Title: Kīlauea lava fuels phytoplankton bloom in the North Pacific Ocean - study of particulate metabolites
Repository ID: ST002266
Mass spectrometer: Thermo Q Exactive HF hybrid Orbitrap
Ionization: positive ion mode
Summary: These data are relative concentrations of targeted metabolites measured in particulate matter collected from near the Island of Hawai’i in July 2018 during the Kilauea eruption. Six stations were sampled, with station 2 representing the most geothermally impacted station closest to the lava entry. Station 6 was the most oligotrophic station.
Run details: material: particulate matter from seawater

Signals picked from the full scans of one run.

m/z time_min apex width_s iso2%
288.2896 9.64 5.6e4 3 -
122.5385 9.64 4.5e4 4 -
352.2483 9.64 7.4e4 4 -
199.9879 9.65 6.6e5 2 -
94.5468 9.65 1.2e5 8 -
276.9131 9.66 1.5e5 443 -
102.0917 9.66 6.4e4 5 -
146.5186 9.66 4.7e4 26 -
209.0767 9.67 9.3e4 4 -
156.9906 9.67 1.7e5 3 -
111.0205 9.68 4.8e5 8 -
188.5634 9.68 1.6e5 3 -
199.9880 9.68 6.4e5 3 -
293.2111 9.69 4.7e5 3 -
95.0496 9.69 1.4e5 3 -
233.1900 9.69 8.0e4 5 -
209.0767 9.70 5.3e4 2 -
273.1849 9.70 2.9e5 3 -
156.9906 9.70 1.6e5 2 -
315.1955 9.70 7.0e4 3 -
103.9559 9.71 2.1e5 26 -
325.2009 9.73 5.3e4 4 -
311.2217 9.73 4.9e4 4 -
188.5634 9.74 1.8e5 3 -
94.5460 9.74 1.3e5 11 -
214.2530 9.74 7.8e4 4 -
102.0275 9.74 7.3e4 4 -
111.5218 9.74 4.7e4 9 -
102.0414 9.75 7.8e4 6 -
209.0768 9.75 7.6e4 9 -
149.0597 9.76 9.7e4 4 -
102.0917 9.76 6.8e4 4 -
95.0496 9.77 1.3e5 5 -
188.5635 9.79 1.6e5 6 -
222.6057 9.79 5.5e4 7 -
293.2112 9.80 4.5e5 3 -
302.2326 9.80 4.7e4 3 -
317.2113 9.80 8.2e4 3 -
275.1643 9.80 5.8e4 3 -
102.0415 9.81 7.7e4 4 -
194.0215 9.81 6.6e4 289 -
350.2004 9.82 1.4e5 3 -
102.0274 9.82 7.6e4 2 -
270.2428 9.82 7.2e4 3 -
391.2269 9.82 5.9e4 3 -
217.1952 9.82 5.8e4 3 -
235.2057 9.82 2.0e5 3 -
253.2163 9.82 1.7e5 3 -
122.5572 9.82 4.4e4 3 -
130.5334 9.83 3.0e5 106 -
267.1956 9.84 1.3e5 5 -
102.0917 9.84 6.5e4 3 -
249.1850 9.84 7.8e4 5 -
275.2007 9.85 3.1e5 4 -
95.0496 9.86 1.3e5 2 -
156.9906 9.86 1.8e5 2 -
102.0917 9.86 6.9e4 3 -
94.5465 9.87 1.5e5 6 -
154.0049 9.87 6.7e4 129 -
197.0202 9.87 5.6e4 11 -
103.9559 9.87 2.1e5 3 -
209.0767 9.87 7.0e4 4 -
251.2006 9.87 6.0e4 3 -
172.9564 9.88 4.4e5 9 -
280.1908 9.88 1.9e5 3 -
271.1694 9.88 5.1e4 3 -
289.1799 9.88 1.6e5 3 -
102.0411 9.89 6.7e4 4 -
111.0206 9.90 4.4e5 7 -
156.9906 9.90 1.5e5 2 -
200.2009 9.91 5.0e4 4 -
183.9886 9.91 4.4e4 10 -
111.5220 9.92 4.7e4 5 -
156.9907 9.94 1.5e5 5 -
94.5462 9.94 1.3e5 10 -
102.0917 9.96 6.9e4 10 -
95.0496 9.96 1.2e5 2 -
188.5634 9.98 1.6e5 2 -
295.1905 9.98 1.6e5 3 -
209.0766 9.98 5.2e4 1 -
277.1800 9.99 1.5e5 3 -
372.2746 9.99 4.5e4 2 -
200.9911 10.01 4.4e4 6 -
95.0496 10.02 1.2e5 3 -
209.0768 10.02 8.8e4 7 -
111.0206 10.03 4.6e5 2 -
532.2548 10.03 8.2e4 2 -
172.9564 10.03 4.3e5 11 -
225.0295 10.03 2.3e5 469 -
102.0413 10.03 7.2e4 7 -
183.9885 10.03 4.4e4 5 -
302.3054 10.04 2.2e5 4 -
315.1957 10.04 9.6e4 3 -
291.1955 10.04 1.1e5 3 -
273.1850 10.04 4.7e4 3 -
103.9559 10.05 2.2e5 12 -
141.9835 10.05 5.3e4 5 -
111.5220 10.05 4.5e4 7 -
147.0309 10.05 4.5e5 493 -
266.8843 10.07 6.3e4 290 -
102.0916 10.07 6.2e4 1 -
111.0206 10.08 4.8e5 4 -
190.0499 10.08 9.9e4 4 -
167.0338 10.08 6.0e4 2 -
149.0234 10.09 6.6e5 3 -
279.1592 10.09 2.4e5 3 -
94.5466 10.09 1.2e5 14 -
277.2163 10.10 8.6e4 4 -
144.9708 10.10 4.4e4 5 -
301.2162 10.10 5.6e4 3 -
95.0496 10.11 1.7e5 6 -
188.5634 10.11 2.2e5 9 -
222.6070 10.11 6.6e4 2 -
291.1930 10.12 5.8e5 3 -
215.6225 10.12 4.2e5 3 -
195.1093 10.12 2.7e5 3 -
314.2689 10.12 2.2e5 3 -
103.9559 10.12 2.0e5 6 -
348.1847 10.12 1.9e5 3 -
333.2060 10.12 8.9e4 4 -
389.2112 10.12 8.9e4 3 -
102.0272 10.12 8.4e4 15 -
233.1899 10.12 5.5e4 3 -
406.1433 10.12 5.2e4 2 -
122.5384 10.12 4.6e4 5 -
165.0677 10.13 1.0e5 515 -
205.1951 10.13 7.2e4 3 -
141.1274 10.13 6.3e4 3 -
94.5461 10.13 1.6e5 5 -
122.5561 10.13 4.9e4 7 -
144.9946 10.13 4.6e4 9 -
183.9885 10.14 4.4e4 10 -
111.0205 10.14 4.2e5 2 -
473.2472 10.15 5.5e4 6 -
111.5216 10.15 4.4e4 3 -
123.5453 10.15 1.4e5 229 -
349.2738 10.16 9.5e4 2 -
102.0274 10.16 7.3e4 4 -
102.0410 10.16 9.1e4 8 -
111.5221 10.17 4.9e4 2 -
111.0206 10.17 4.5e5 2 -
125.0380 10.17 8.6e4 137 -
199.9880 10.18 6.3e5 7 -
102.0917 10.18 7.8e4 2 -
172.9564 10.19 4.4e5 166 -
188.5634 10.19 1.9e5 5 -
184.0374 10.19 7.6e4 261 -
258.2792 10.20 2.1e5 3 -
94.5461 10.20 1.5e5 9 -
95.0496 10.21 1.5e5 5 -
223.1223 10.21 7.2e4 3 -
307.2268 10.22 9.0e5 3 -
347.2193 10.22 2.0e5 3 -
289.2162 10.22 1.9e5 3 -
370.2953 10.22 1.6e5 3 -
261.2214 10.22 4.4e4 4 -
92.0374 10.22 2.9e5 135 -
111.5221 10.22 4.4e4 7 -
111.0206 10.24 4.5e5 20 -
156.9906 10.24 1.5e5 3 -
203.1067 10.25 4.9e4 3 -
221.1173 10.25 3.3e5 3 -
147.0440 10.25 1.9e5 3 -
165.0547 10.25 9.4e4 3 -
259.1693 10.25 8.0e4 3 -
102.0272 10.26 8.3e4 5 -
219.6069 10.26 5.2e4 3 -
122.5384 10.26 4.5e4 2 -
95.0496 10.26 1.3e5 2 -
102.0412 10.26 7.6e4 6 -
240.1202 10.26 5.4e4 2 -
188.5634 10.27 1.9e5 6 -
156.9906 10.27 1.5e5 2 -
301.2163 10.27 1.7e5 3 -
222.6055 10.27 6.4e4 8 -
122.5568 10.28 4.6e4 6 -
123.0405 10.29 5.6e5 296 -
95.0496 10.29 1.4e5 6 -
399.2508 10.29 9.4e4 3 -
122.5363 10.29 4.7e4 29 -
144.9708 10.29 4.4e4 4 -
155.1066 10.31 6.6e4 3 -
156.9906 10.31 1.4e5 3 -
94.5472 10.31 8.8e4 11 -
268.8813 10.31 6.4e4 138 -
215.9800 10.32 2.4e5 238 -
199.9880 10.33 5.9e5 3 -
307.2268 10.33 3.1e5 3 -
305.2686 10.33 6.2e4 3 -
322.2953 10.33 5.4e4 3 -
327.2506 10.33 4.9e4 4 -
261.2425 10.33 5.3e4 3 -
156.9906 10.34 1.4e5 1 -
199.9880 10.35 5.8e5 10 -
163.0754 10.35 9.3e4 3 -
95.0496 10.38 1.3e5 1 -
301.2163 10.39 2.4e5 3 -
293.2113 10.39 6.0e4 5 -
94.5462 10.39 1.4e5 15 -
293.1748 10.39 1.1e5 3 -
95.0496 10.40 1.3e5 1 -
327.2531 10.40 8.3e4 3 -
102.0275 10.40 7.0e4 2 -
188.5634 10.41 1.5e5 2 -
175.9131 10.41 5.2e4 433 -
111.5222 10.41 4.4e4 7 -
271.2268 10.42 1.7e5 5 -
309.2424 10.42 1.4e5 3 -
102.0412 10.42 7.1e4 8 -
122.5383 10.42 4.6e4 6 -
109.0227 10.42 4.9e5 530 -
103.9559 10.42 2.1e5 16 -
102.0917 10.42 7.3e4 8 -
111.5411 10.43 2.9e5 165 -
188.5634 10.43 1.7e5 1 -
222.6074 10.43 5.2e4 3 -
507.0921 10.43 5.6e4 4 -
156.9906 10.44 1.4e5 4 -
95.0496 10.44 1.2e5 4 -
222.6058 10.44 6.0e4 10 -
188.5634 10.45 1.6e5 4 -
102.0916 10.45 7.5e4 2 -
126.5423 10.45 5.0e4 16 -
109.5244 10.45 5.6e4 32 -
219.1744 10.45 4.9e4 4 -
122.5572 10.46 4.6e4 5 -
249.1850 10.47 2.4e5 3 -
103.9559 10.47 2.1e5 3 -
242.2842 10.50 1.9e5 4 -
321.2425 10.51 7.0e5 3 -
235.1693 10.51 6.2e5 3 -
94.5461 10.51 1.5e5 4 -
102.0917 10.51 7.2e4 4 -
102.0418 10.53 8.4e4 7 -
141.9836 10.53 4.7e4 12 -
156.9906 10.54 1.3e5 3 -
122.5571 10.54 4.9e4 7 -
144.9942 10.55 4.8e4 4 -
317.2112 10.55 1.8e5 3 -
299.2005 10.55 5.4e4 3 -
111.0205 10.56 4.4e5 11 -
95.0496 10.56 1.4e5 8 -
209.0768 10.56 8.8e4 25 -
156.9906 10.56 1.5e5 1 -
167.5484 10.56 7.1e4 33 -
199.9880 10.57 5.3e5 5 -
327.0780 10.57 4.4e5 3 -
131.5336 10.57 2.6e5 4 -
188.5634 10.57 2.2e5 5 -
94.5461 10.57 1.5e5 4 -
181.0478 10.58 1.8e5 263 -
326.1966 10.58 1.1e5 3 -
103.9559 10.59 2.2e5 12 -
199.9879 10.60 5.2e5 2 -
102.0917 10.60 8.1e4 6 -
111.5222 10.60 5.0e4 11 -
340.8154 10.60 4.9e4 110 -
188.5634 10.60 1.8e5 2 -
95.0496 10.62 1.3e5 5 -
102.0414 10.62 7.3e4 12 -
122.5564 10.62 4.4e4 8 -
321.2424 10.62 6.4e5 3 -
124.5437 10.62 4.1e5 404 -
156.9906 10.62 1.6e5 4 -
199.9880 10.63 5.4e5 3 -
188.5634 10.63 1.8e5 13 -
94.5461 10.64 1.4e5 6 -
102.0917 10.64 7.4e4 3 -
102.0274 10.65 7.0e4 8 -
222.6073 10.66 6.0e4 9 -
199.9880 10.67 5.4e5 10 -
215.9800 10.67 2.7e5 41 -
323.8832 10.67 9.7e4 286 -
360.1806 10.68 1.7e5 5 -
105.0339 10.68 7.7e4 6 -
163.0753 10.68 5.3e5 7 -
279.1591 10.68 2.8e5 6 -
343.1540 10.68 2.3e5 7 -
365.1360 10.68 2.0e5 7 -
324.8430 10.68 9.6e4 327 -
102.0917 10.68 8.5e4 3 -
388.2118 10.68 6.8e4 6 -
222.6069 10.68 5.4e4 4 -
156.9906 10.69 1.4e5 4 -
209.0767 10.69 7.7e4 12 -
110.5220 10.70 6.7e5 562 -
131.5336 10.70 2.9e5 33 -
94.5466 10.70 1.3e5 7 -
111.0205 10.71 4.4e5 5 -
95.0496 10.71 1.1e5 1 -
169.0087 10.72 5.4e4 7 -
156.9906 10.73 1.4e5 2 -
277.1799 10.73 7.6e4 4 -
173.9161 10.73 8.4e4 333 -
102.0917 10.73 6.5e4 3 -
280.1625 10.73 6.0e4 6 -
156.9906 10.74 1.3e5 3 -
124.0413 10.74 7.7e4 48 -
94.5471 10.75 9.6e4 4 -
94.5461 10.76 1.4e5 5 -
475.2974 10.76 7.0e4 3 -
98.5125 10.77 3.8e5 43 -
95.0496 10.77 1.1e5 5 -
275.2580 10.78 6.3e4 3 -
156.9906 10.80 1.3e5 1 -
103.9559 10.82 2.2e5 10 -
102.0419 10.82 6.0e4 8 -
222.6078 10.82 5.4e4 9 -
111.5220 10.83 4.5e4 8 -
111.0205 10.83 4.2e5 8 -
102.0917 10.84 8.0e4 6 -
94.5463 10.84 1.4e5 4 -
102.0273 10.84 9.0e4 5 -
156.9906 10.85 1.3e5 1 -
130.5218 10.85 1.2e5 286 -
199.9879 10.87 5.1e5 4 -
94.5464 10.87 1.4e5 6 -
95.0496 10.90 1.2e5 4 -
199.9880 10.90 5.1e5 4 -
111.5380 10.90 5.5e4 17 -
188.5634 10.91 1.9e5 11 -
228.2322 10.91 6.7e4 6 -
311.9048 10.91 4.6e4 99 -
94.5466 10.92 1.4e5 5 -
111.0205 10.93 4.6e5 3 -
111.5222 10.93 5.2e4 9 -
102.0917 10.94 8.2e4 5 -
232.1696 10.94 5.3e4 3 -
95.0496 10.94 1.2e5 2 -
222.6081 10.95 5.8e4 5 -
123.0459 10.96 3.3e5 378 -
397.0959 10.96 5.4e4 3 -
91.0547 10.96 6.4e5 3 -
190.0498 10.96 2.5e5 3 -
335.1253 10.96 2.4e5 3 -
358.2012 10.96 2.1e5 3 -
205.0859 10.96 2.0e5 3 -
343.0965 10.96 7.0e4 3 -
169.0088 10.96 5.6e4 69 -
156.9906 10.97 1.5e5 12 -
121.0286 10.97 5.4e4 4 -
95.0496 10.98 1.3e5 3 -
94.5461 10.98 1.4e5 5 -
102.0917 10.99 7.8e4 4 -
124.0412 10.99 6.2e4 4 -
209.0767 10.99 9.2e4 9 -
103.9559 11.00 2.2e5 16 -
519.2194 11.00 5.5e4 7 -
394.3527 11.00 5.5e4 3 -
114.0174 11.00 4.4e4 34 -
102.0410 11.01 8.8e4 8 -
102.0274 11.01 8.3e4 1 -
129.0404 11.01 5.3e4 187 -
144.9947 11.01 4.8e4 2 -
222.6083 11.02 5.9e4 5 -
350.3265 11.02 5.2e4 4 -
95.0496 11.02 1.1e5 2 -
554.2566 11.02 5.4e4 13 -
102.0916 11.03 9.7e4 2 -
94.5462 11.04 1.4e5 5 -
307.9108 11.04 1.4e5 360 -
111.5221 11.05 4.6e4 13 -
144.9937 11.06 4.9e4 2 -
95.0496 11.06 1.2e5 2 -
330.3367 11.07 1.3e5 4 -
102.0917 11.07 8.5e4 2 -
102.0273 11.07 7.9e4 4 -
195.0316 11.07 5.2e4 220 -
95.0496 11.11 1.0e5 2 -
111.0205 11.11 4.8e5 11 -
122.5563 11.11 5.2e4 5 -
94.5461 11.13 1.4e5 5 -
95.0496 11.13 9.8e4 2 -
102.0917 11.13 8.2e4 4 -
309.9079 11.14 1.3e5 345 -
326.8400 11.14 1.2e5 356 -
325.8801 11.14 9.1e4 321 -
122.5384 11.14 5.2e4 6 -
111.0206 11.15 4.3e5 5 -
102.0917 11.15 8.4e4 4 -
209.0768 11.15 7.0e4 15 -
156.9907 11.16 1.3e5 3 -
95.0496 11.16 9.0e4 2 -
317.9397 11.17 6.5e4 271 -
111.5380 11.18 4.6e4 20 -
123.5506 11.19 1.2e5 189 -
95.0496 11.19 9.9e4 4 -
102.0275 11.20 7.5e4 7 -
94.5462 11.20 1.6e5 5 -
197.0202 11.20 6.9e4 97 -
122.5563 11.20 5.9e4 5 -
102.0411 11.21 9.3e4 7 -
328.8370 11.21 6.3e4 265 -
168.9607 11.22 6.6e4 674 -
299.2581 11.26 7.2e4 6 -
108.0232 11.26 5.6e4 19 -
188.5634 11.29 1.6e5 11 -
102.0917 11.29 8.8e4 4 -
111.0205 11.30 7.9e5 11 -
199.9880 11.30 5.0e5 4 -
